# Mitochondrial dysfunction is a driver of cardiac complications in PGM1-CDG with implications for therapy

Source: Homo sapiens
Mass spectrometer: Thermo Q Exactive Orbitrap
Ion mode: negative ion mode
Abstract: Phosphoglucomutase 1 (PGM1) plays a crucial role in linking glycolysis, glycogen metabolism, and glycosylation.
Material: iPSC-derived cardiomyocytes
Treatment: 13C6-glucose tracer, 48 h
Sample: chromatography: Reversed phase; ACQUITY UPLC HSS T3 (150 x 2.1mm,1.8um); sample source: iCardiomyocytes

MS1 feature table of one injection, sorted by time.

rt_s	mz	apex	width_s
685	352.157	5.2e6	155
686	87.045	1.1e7	26
687	390.231	7.5e5	52
688	101.024	9.8e6	65
689	168.067	5.6e5	257
689	204.088	1.8e6	37
690	130.944	1.4e7	13
690	155.002	9.5e6	9
690	158.119	6.2e6	111
690	119.035	5.7e6	6
690	132.923	4.5e6	149
690	121.030	4.2e6	120
690	116.921	4.0e6	15
690	133.051	1.3e6	85
690	133.924	5.4e5	188
690	96.970	8.6e6	7
690	174.114	1.1e6	267
693	100.934	6.9e6	7
695	159.122	5.1e5	199
695	103.040	1.6e7	2
695	141.019	6.4e5	3
696	172.958	3.0e6	183
696	154.947	4.8e5	197
699	130.944	1.5e7	21
699	100.934	6.6e6	6
699	153.019	7.5e5	35
699	101.024	1.4e7	12
699	155.002	9.0e6	5
699	96.970	7.8e6	63
700	218.140	1.0e7	97
700	234.134	2.1e6	169
702	103.040	1.5e7	2
703	232.979	6.3e5	180
704	103.040	1.5e7	2
705	195.044	1.2e6	13
706	192.034	5.7e5	13
707	155.002	8.6e6	9
707	156.067	1.7e6	52
710	100.934	6.8e6	9
710	184.061	5.3e5	67
717	155.002	8.8e6	7
717	130.944	1.4e7	13
717	103.040	1.2e7	7
720	103.040	1.1e7	3
720	233.103	5.2e5	70
721	146.082	5.5e5	14
722	155.002	7.5e6	2
722	300.106	1.6e6	14
722	437.214	9.2e5	10
723	318.028	7.0e5	15
724	103.040	1.0e7	3
726	100.934	6.7e6	6
726	117.056	3.7e6	64
727	155.002	8.0e6	5
727	116.921	3.8e6	26
727	200.166	1.6e6	97
728	103.040	1.1e7	6
728	94.981	2.9e6	103
730	155.002	7.9e6	6
732	171.066	1.2e6	47
733	103.040	9.8e6	8
733	132.923	3.9e6	3
733	99.045	3.3e6	36
735	116.921	4.0e6	4
735	122.025	3.4e6	287
735	100.934	6.9e6	6
735	113.926	1.9e6	246
735	346.055	1.1e6	14
735	101.934	8.2e5	240
735	351.071	7.0e5	14
736	87.009	1.6e7	20
736	130.944	1.5e7	17
736	218.140	1.0e7	106
736	155.002	8.3e6	3
736	132.923	4.7e6	91
736	172.098	3.8e6	148
736	117.929	3.0e6	96
736	131.944	1.8e6	236
736	227.041	7.4e5	112
739	117.056	3.5e6	89
739	155.002	7.4e6	4
739	119.035	5.2e6	21
739	99.045	3.7e6	24
739	145.051	1.7e6	68
739	187.061	5.4e5	107
739	280.158	4.8e5	50
743	155.002	7.0e6	3
743	130.944	1.3e7	2
743	188.093	1.2e6	50
745	155.002	7.5e6	5
745	100.934	6.7e6	21
745	87.044	7.6e5	12
746	141.056	8.7e5	12
747	183.027	3.0e6	58
747	130.944	1.3e7	10
749	202.072	5.4e5	64
752	155.002	7.6e6	4
753	204.981	2.1e6	13
754	147.066	2.6e6	61
754	219.143	1.1e6	195
